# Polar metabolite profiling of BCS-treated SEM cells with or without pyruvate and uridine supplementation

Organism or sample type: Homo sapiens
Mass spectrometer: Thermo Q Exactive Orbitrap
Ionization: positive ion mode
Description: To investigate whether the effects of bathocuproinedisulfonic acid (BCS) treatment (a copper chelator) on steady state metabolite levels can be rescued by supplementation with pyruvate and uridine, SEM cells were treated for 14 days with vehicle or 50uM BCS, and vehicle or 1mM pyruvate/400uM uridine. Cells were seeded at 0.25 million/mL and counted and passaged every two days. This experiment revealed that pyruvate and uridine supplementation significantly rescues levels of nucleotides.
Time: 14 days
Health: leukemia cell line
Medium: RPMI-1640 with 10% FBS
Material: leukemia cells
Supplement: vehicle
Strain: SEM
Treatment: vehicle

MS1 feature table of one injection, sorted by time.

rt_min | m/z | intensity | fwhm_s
2.05 | 237.148 | 1.4e5 | 6
2.08 | 114.037 | 5.5e5 | 7
2.08 | 815.689 | 5.4e5 | 27
2.08 | 393.157 | 4.9e5 | 7
2.08 | 312.236 | 3.1e5 | 9
2.08 | 233.078 | 3.0e5 | 7
2.08 | 438.166 | 3.0e5 | 7
2.08 | 200.164 | 2.8e5 | 10
2.08 | 510.390 | 2.8e5 | 9
2.08 | 517.328 | 2.4e5 | 9
2.08 | 464.280 | 2.4e5 | 6
2.08 | 312.113 | 2.3e5 | 13
2.08 | 115.075 | 2.2e5 | 19
2.08 | 397.303 | 2.2e5 | 12
2.08 | 307.109 | 2.0e5 | 6
2.08 | 228.122 | 1.6e5 | 10
2.08 | 197.117 | 1.3e5 | 21
2.08 | 237.195 | 1.3e5 | 62
2.10 | 258.205 | 5.9e5 | 7
2.10 | 240.195 | 5.4e5 | 9
2.10 | 373.059 | 3.1e5 | 7
2.10 | 608.384 | 2.7e5 | 10
2.10 | 220.132 | 2.6e5 | 9
2.10 | 285.093 | 2.1e5 | 22
2.10 | 169.085 | 2.0e5 | 16
2.10 | 210.148 | 1.8e5 | 12
2.10 | 164.106 | 1.8e5 | 8
2.10 | 151.111 | 1.8e5 | 16
2.10 | 136.021 | 1.7e5 | 143
2.10 | 229.143 | 1.5e5 | 9
2.10 | 465.076 | 1.4e5 | 8
2.10 | 150.026 | 1.1e5 | 84
2.13 | 281.194 | 4.7e5 | 8
2.13 | 564.354 | 4.5e5 | 8
2.13 | 191.127 | 3.4e5 | 12
2.13 | 252.059 | 3.1e5 | 7
2.13 | 230.117 | 2.9e5 | 8
2.13 | 288.216 | 2.4e5 | 10
2.13 | 421.333 | 2.1e5 | 158
2.13 | 236.149 | 1.8e5 | 9
2.13 | 286.200 | 1.7e5 | 13
2.13 | 664.452 | 1.6e5 | 109
2.15 | 520.330 | 5.8e5 | 9
2.15 | 274.200 | 2.3e5 | 9
2.15 | 788.665 | 1.9e5 | 18
2.15 | 214.143 | 1.7e5 | 6
2.15 | 310.109 | 1.6e5 | 19
2.15 | 513.113 | 1.4e5 | 8
2.15 | 193.106 | 9.1e4 | 9
2.18 | 274.273 | 4.8e5 | 13
2.18 | 183.101 | 4.3e5 | 9
2.18 | 277.127 | 3.4e5 | 6
2.18 | 395.992 | 2.9e5 | 7
2.18 | 136.112 | 2.4e5 | 22
2.18 | 199.169 | 2.3e5 | 22
2.18 | 168.138 | 2.3e5 | 10
2.18 | 155.106 | 2.3e5 | 24
2.18 | 299.195 | 2.2e5 | 6
2.18 | 345.283 | 2.0e5 | 6
2.18 | 149.117 | 1.8e5 | 7
2.18 | 174.112 | 1.7e5 | 10
2.18 | 146.117 | 1.6e5 | 6
2.18 | 230.138 | 1.5e5 | 16
2.18 | 300.288 | 1.5e5 | 12
2.18 | 123.116 | 1.4e5 | 18
2.18 | 371.324 | 1.4e5 | 9
2.18 | 482.358 | 1.4e5 | 9
2.18 | 150.127 | 1.3e5 | 108
2.18 | 150.091 | 1.3e5 | 7
2.18 | 120.080 | 1.3e5 | 7
2.18 | 121.101 | 1.1e5 | 9
2.20 | 245.174 | 5.2e5 | 9
2.20 | 294.153 | 4.3e5 | 6
2.20 | 138.127 | 3.3e5 | 6
2.20 | 227.177 | 3.3e5 | 6
2.20 | 124.112 | 2.9e5 | 7
2.20 | 173.132 | 2.7e5 | 9
2.20 | 191.142 | 2.7e5 | 18
2.20 | 202.180 | 2.4e5 | 18
2.20 | 346.154 | 2.1e5 | 9
2.20 | 491.038 | 2.0e5 | 6
2.20 | 87.734 | 1.9e5 | 12
2.20 | 413.019 | 1.9e5 | 6
2.20 | 72.044 | 1.5e5 | 9
2.20 | 245.187 | 1.5e5 | 13
2.20 | 83.085 | 1.4e5 | 7
2.20 | 838.549 | 1.2e5 | 9
2.23 | 269.099 | 5.5e5 | 114
2.23 | 432.308 | 3.9e5 | 9
2.23 | 450.319 | 3.9e5 | 7
2.23 | 179.091 | 3.7e5 | 6
2.23 | 517.119 | 3.4e5 | 9
2.23 | 414.297 | 2.7e5 | 6
2.23 | 247.087 | 2.6e5 | 9
2.23 | 532.438 | 2.4e5 | 92
2.23 | 196.117 | 2.3e5 | 6
2.23 | 327.981 | 1.8e5 | 6
2.23 | 267.180 | 1.8e5 | 9
2.23 | 128.143 | 1.5e5 | 101
2.23 | 139.111 | 1.4e5 | 21
2.23 | 158.096 | 1.3e5 | 6
2.23 | 274.164 | 1.3e5 | 15
2.23 | 166.122 | 1.1e5 | 13
2.23 | 73.064 | 9.9e4 | 10
2.25 | 223.153 | 4.4e5 | 9
2.25 | 164.073 | 3.4e5 | 6
2.25 | 273.216 | 2.7e5 | 6
2.25 | 154.122 | 1.4e5 | 16
2.25 | 185.128 | 1.4e5 | 90
2.25 | 153.102 | 1.3e5 | 13
2.25 | 647.454 | 1.3e5 | 155
2.25 | 128.070 | 1.1e5 | 36
2.25 | 754.525 | 9.5e4 | 24
2.25 | 198.112 | 8.6e4 | 18
2.28 | 165.112 | 3.6e5 | 6
2.28 | 327.199 | 2.9e5 | 6
2.28 | 219.112 | 2.3e5 | 7
2.28 | 184.112 | 1.0e5 | 18
2.28 | 336.324 | 9.2e4 | 29
2.28 | 141.091 | 7.5e4 | 27
2.30 | 251.174 | 5.5e5 | 7
2.30 | 233.124 | 5.4e5 | 6
2.30 | 451.060 | 4.4e5 | 6
2.30 | 288.227 | 3.3e5 | 6
2.30 | 357.236 | 3.0e5 | 7
2.30 | 219.056 | 2.8e5 | 4
2.30 | 152.107 | 1.9e5 | 12
2.30 | 144.138 | 1.8e5 | 72
2.30 | 149.132 | 1.7e5 | 6
2.30 | 202.086 | 1.7e5 | 9
2.30 | 213.148 | 1.7e5 | 6
2.30 | 194.117 | 1.7e5 | 92
2.30 | 227.211 | 1.6e5 | 18
2.30 | 155.117 | 1.4e5 | 10
2.30 | 235.117 | 1.3e5 | 9
2.30 | 126.091 | 1.2e5 | 11
2.30 | 123.091 | 7.1e4 | 32
2.33 | 174.148 | 5.7e5 | 7
2.33 | 260.185 | 5.0e5 | 12
2.33 | 243.098 | 4.5e5 | 6
2.33 | 313.966 | 4.4e5 | 6
2.33 | 179.127 | 4.3e5 | 6
2.33 | 485.081 | 4.1e5 | 6
2.33 | 325.101 | 4.0e5 | 4
2.33 | 352.130 | 3.7e5 | 4
2.33 | 265.164 | 3.7e5 | 6
2.33 | 209.138 | 3.1e5 | 12
2.33 | 156.080 | 3.0e5 | 10
2.33 | 253.104 | 2.7e5 | 112
2.33 | 186.112 | 2.6e5 | 10
2.33 | 156.138 | 2.2e5 | 16
2.33 | 246.169 | 2.2e5 | 7
2.33 | 298.163 | 2.1e5 | 7
2.33 | 136.075 | 2.0e5 | 13
2.33 | 232.190 | 1.8e5 | 6
2.33 | 305.155 | 1.8e5 | 6
2.33 | 137.059 | 1.8e5 | 6
2.33 | 216.122 | 1.7e5 | 6
2.33 | 196.169 | 1.7e5 | 9
2.33 | 153.127 | 1.7e5 | 9
2.33 | 200.128 | 1.5e5 | 13
2.33 | 259.201 | 1.5e5 | 6
2.33 | 185.117 | 1.4e5 | 9
2.33 | 181.122 | 1.3e5 | 9
2.33 | 179.070 | 1.3e5 | 6
2.33 | 125.107 | 1.2e5 | 11
2.33 | 168.101 | 1.2e5 | 20
2.33 | 260.148 | 1.2e5 | 12
2.33 | 227.127 | 1.2e5 | 7
2.33 | 156.101 | 1.1e5 | 26
2.33 | 280.099 | 1.1e5 | 6
2.33 | 272.185 | 1.0e5 | 15
2.33 | 151.075 | 1.0e5 | 11
2.33 | 313.174 | 1.0e5 | 87
2.33 | 177.127 | 9.9e4 | 6
2.33 | 147.091 | 9.7e4 | 60
2.33 | 224.164 | 9.1e4 | 15
2.33 | 159.112 | 8.8e4 | 20
2.35 | 367.003 | 5.2e5 | 4
2.35 | 242.174 | 4.8e5 | 7
2.35 | 177.112 | 4.6e5 | 12
2.35 | 170.153 | 3.9e5 | 6
2.35 | 341.168 | 3.1e5 | 6
2.35 | 404.073 | 2.9e5 | 6
2.35 | 568.988 | 2.0e5 | 6
2.35 | 135.116 | 1.9e5 | 10
2.35 | 226.143 | 1.8e5 | 6
2.35 | 191.091 | 1.7e5 | 6
2.35 | 132.102 | 1.7e5 | 41
2.35 | 223.132 | 1.7e5 | 7
2.35 | 437.044 | 1.7e5 | 6
2.35 | 471.066 | 1.6e5 | 6
2.35 | 304.108 | 1.6e5 | 6
2.35 | 244.154 | 1.5e5 | 18
2.35 | 284.132 | 1.3e5 | 8
2.35 | 195.076 | 1.2e5 | 6
2.35 | 163.122 | 1.1e5 | 6
2.35 | 140.107 | 1.0e5 | 16
2.35 | 376.003 | 9.6e4 | 8
2.35 | 153.138 | 7.5e4 | 12
2.38 | 184.133 | 3.1e5 | 11
2.38 | 183.112 | 2.3e5 | 12
2.38 | 283.029 | 1.6e5 | 18
2.38 | 202.143 | 1.6e5 | 21
2.38 | 160.133 | 1.1e5 | 33
2.38 | 290.093 | 6.7e4 | 18
2.40 | 129.102 | 1.7e5 | 102
2.40 | 137.071 | 1.3e5 | 15
2.40 | 130.122 | 1.0e5 | 18
2.40 | 213.087 | 7.6e4 | 14
2.40 | 250.050 | 7.3e4 | 50
2.40 | 123.040 | 5.9e4 | 72
2.43 | 234.076 | 2.8e5 | 59
2.43 | 124.087 | 2.6e5 | 139
2.43 | 190.107 | 1.7e5 | 88
2.43 | 231.169 | 1.4e5 | 14
2.43 | 142.086 | 1.0e5 | 24
2.43 | 189.196 | 7.8e4 | 81
2.45 | 139.123 | 1.8e5 | 20
2.45 | 119.089 | 7.5e4 | 87
2.45 | 195.115 | 6.8e4 | 11
2.48 | 121.076 | 2.1e5 | 14
2.48 | 154.044 | 1.1e5 | 147
2.48 | 190.097 | 6.5e4 | 12
2.48 | 109.101 | 5.0e4 | 66
2.48 | 155.070 | 4.9e4 | 85
2.48 | 731.571 | 4.8e4 | 15
2.48 | 73.064 | 4.5e4 | 63
2.48 | 797.579 | 4.4e4 | 9
2.50 | 250.987 | 3.5e5 | 86
2.50 | 139.086 | 1.6e5 | 21
2.50 | 227.175 | 9.0e4 | 20
2.50 | 348.063 | 6.1e4 | 30
2.53 | 214.107 | 1.5e5 | 18
2.53 | 256.092 | 9.7e4 | 15
2.53 | 270.096 | 8.3e4 | 14
2.53 | 160.075 | 7.8e4 | 14
2.53 | 253.154 | 5.8e4 | 107
2.53 | 174.204 | 5.3e4 | 105
2.53 | 146.165 | 4.7e4 | 41
2.53 | 293.174 | 3.9e4 | 23
2.55 | 181.026 | 3.6e5 | 14
2.55 | 124.075 | 2.6e5 | 14
2.55 | 172.071 | 8.2e4 | 9
2.55 | 360.360 | 4.8e4 | 21
2.55 | 294.205 | 4.8e4 | 56
2.55 | 227.163 | 4.3e4 | 11
2.55 | 226.143 | 4.0e4 | 9
2.55 | 506.255 | 3.8e4 | 12
2.58 | 104.070 | 4.8e5 | 88
2.58 | 149.070 | 2.6e5 | 23
2.58 | 222.052 | 1.2e5 | 11
2.58 | 198.052 | 1.0e5 | 11
2.58 | 344.205 | 6.1e4 | 99
2.58 | 187.144 | 5.9e4 | 15
2.60 | 172.096 | 2.4e5 | 17
2.60 | 444.377 | 1.6e5 | 111
2.60 | 169.133 | 9.9e4 | 21
2.60 | 206.138 | 8.1e4 | 32
2.60 | 211.132 | 4.7e4 | 63
2.60 | 191.143 | 4.6e4 | 36
2.60 | 116.107 | 4.0e4 | 26
2.60 | 210.112 | 3.9e4 | 29
2.60 | 276.143 | 3.8e4 | 12
2.63 | 125.071 | 1.4e5 | 91
2.63 | 203.062 | 5.9e4 | 107
2.63 | 213.123 | 4.9e4 | 38
2.65 | 208.015 | 3.6e5 | 27
2.65 | 294.115 | 5.9e4 | 109
2.65 | 344.226 | 5.0e4 | 56
2.65 | 169.122 | 4.5e4 | 9
2.68 | 258.096 | 5.3e4 | 20
2.68 | 445.175 | 3.8e4 | 24
2.70 | 332.329 | 3.3e5 | 26
2.70 | 173.136 | 9.1e4 | 24
2.70 | 229.070 | 7.8e4 | 12
2.70 | 290.268 | 7.3e4 | 97
2.70 | 98.984 | 4.1e4 | 14
2.73 | 89.059 | 4.3e5 | 18
2.73 | 127.050 | 2.2e5 | 14
2.73 | 228.047 | 8.4e4 | 20
2.73 | 107.070 | 7.5e4 | 27
2.73 | 110.060 | 5.2e4 | 17
2.73 | 394.350 | 4.8e4 | 100
2.73 | 151.102 | 4.7e4 | 8
2.73 | 283.189 | 4.6e4 | 75
2.73 | 434.332 | 4.4e4 | 8
2.73 | 238.089 | 4.3e4 | 42
2.73 | 75.055 | 4.1e4 | 51
2.73 | 187.082 | 4.1e4 | 12
2.73 | 251.199 | 3.9e4 | 12
2.73 | 215.138 | 3.8e4 | 15
2.75 | 170.044 | 2.8e5 | 17
2.75 | 95.060 | 5.0e4 | 11
2.75 | 269.963 | 5.0e4 | 32
2.78 | 100.075 | 2.5e5 | 50
2.78 | 188.055 | 1.7e5 | 18
2.78 | 165.048 | 1.2e5 | 12
2.78 | 124.063 | 1.1e5 | 12
2.78 | 299.950 | 5.7e4 | 20
2.78 | 207.158 | 5.1e4 | 60
2.78 | 175.089 | 4.5e4 | 65
2.78 | 175.122 | 4.2e4 | 35
2.78 | 173.164 | 4.2e4 | 18
2.80 | 568.988 | 1.5e5 | 23
2.80 | 515.410 | 7.5e4 | 99
2.80 | 514.929 | 7.1e4 | 42
2.80 | 280.161 | 4.0e4 | 24
2.83 | 268.959 | 4.5e5 | 47
2.83 | 130.086 | 4.0e5 | 21
2.83 | 366.073 | 1.8e5 | 29
2.83 | 86.060 | 1.2e5 | 100
2.83 | 284.933 | 9.6e4 | 47
2.83 | 155.117 | 4.9e4 | 18
2.83 | 300.143 | 4.6e4 | 11
2.83 | 212.127 | 4.0e4 | 30
2.86 | 157.169 | 2.1e5 | 69
2.86 | 206.066 | 7.8e4 | 14
2.86 | 171.076 | 5.6e4 | 15
2.86 | 136.100 | 4.8e4 | 9
2.86 | 433.028 | 4.7e4 | 29
2.86 | 254.107 | 4.5e4 | 45
2.88 | 131.081 | 1.1e5 | 14
2.88 | 202.107 | 6.6e4 | 51
2.88 | 91.054 | 5.9e4 | 85
2.88 | 250.999 | 4.9e4 | 50
2.88 | 448.991 | 4.6e4 | 18
2.91 | 298.095 | 4.8e5 | 15
2.91 | 296.097 | 4.3e5 | 14
2.91 | 299.086 | 8.0e4 | 15
2.91 | 170.081 | 3.7e4 | 27
2.93 | 265.070 | 2.2e5 | 11
2.93 | 197.044 | 1.5e5 | 18
2.93 | 213.087 | 7.9e4 | 15
2.93 | 132.065 | 7.4e4 | 18
2.93 | 157.097 | 5.6e4 | 33
2.93 | 192.068 | 5.4e4 | 8
2.93 | 142.050 | 5.4e4 | 9
2.93 | 199.107 | 5.1e4 | 27
2.93 | 184.096 | 5.0e4 | 44
2.93 | 384.293 | 4.9e4 | 59
2.93 | 96.044 | 4.5e4 | 9
2.96 | 202.180 | 3.6e5 | 21
2.96 | 208.154 | 2.6e5 | 15
2.96 | 167.100 | 2.0e5 | 30
2.96 | 118.050 | 1.6e5 | 11
2.96 | 169.097 | 6.7e4 | 41
2.96 | 89.071 | 6.4e4 | 11
2.96 | 113.071 | 5.3e4 | 12
2.96 | 218.110 | 5.3e4 | 54
2.96 | 243.133 | 3.9e4 | 17
2.96 | 278.073 | 3.9e4 | 14
2.96 | 235.168 | 3.7e4 | 27
2.98 | 201.087 | 4.2e5 | 8
2.98 | 137.071 | 1.3e5 | 14
2.98 | 190.097 | 9.1e4 | 20
2.98 | 128.051 | 9.1e4 | 9
2.98 | 174.076 | 7.1e4 | 20
2.98 | 217.092 | 5.8e4 | 9
3.01 | 256.092 | 2.5e5 | 17
3.01 | 355.061 | 2.0e5 | 18
3.01 | 235.912 | 1.3e5 | 17
3.01 | 72.044 | 4.8e4 | 17
3.01 | 353.934 | 4.0e4 | 12
3.03 | 83.060 | 5.0e5 | 17
3.03 | 103.955 | 8.7e4 | 24
3.03 | 355.979 | 6.9e4 | 15
3.03 | 537.019 | 5.2e4 | 42
3.06 | 158.117 | 5.5e5 | 15
3.06 | 233.914 | 1.7e5 | 15
3.06 | 134.081 | 7.8e4 | 17
3.06 | 124.039 | 4.6e4 | 47
3.08 | 248.077 | 4.4e5 | 17
3.08 | 761.983 | 1.1e5 | 27
3.08 | 200.055 | 9.7e4 | 18
3.08 | 90.055 | 8.2e4 | 18
3.08 | 314.179 | 7.5e4 | 23
3.08 | 180.065 | 5.4e4 | 26
3.11 | 235.059 | 4.6e4 | 9
3.11 | 214.107 | 4.1e4 | 12
3.13 | 475.072 | 1.3e5 | 20
3.13 | 216.050 | 6.3e4 | 18
3.13 | 271.092 | 6.2e4 | 23
3.13 | 218.080 | 6.2e4 | 23
3.13 | 693.985 | 5.0e4 | 15
3.16 | 232.117 | 1.8e5 | 23
3.16 | 504.886 | 8.6e4 | 17
3.16 | 144.065 | 6.5e4 | 45
3.16 | 766.939 | 4.3e4 | 11
3.18 | 167.092 | 1.9e5 | 15
3.18 | 120.065 | 1.1e5 | 56
3.18 | 169.133 | 6.5e4 | 21
3.18 | 79.021 | 5.1e4 | 48
3.18 | 215.138 | 4.9e4 | 28
3.21 | 170.092 | 1.8e5 | 14
3.21 | 203.175 | 1.4e5 | 49
3.21 | 156.065 | 1.2e5 | 52
3.21 | 192.086 | 9.5e4 | 12
3.21 | 138.055 | 7.6e4 | 76
3.21 | 399.062 | 7.2e4 | 27
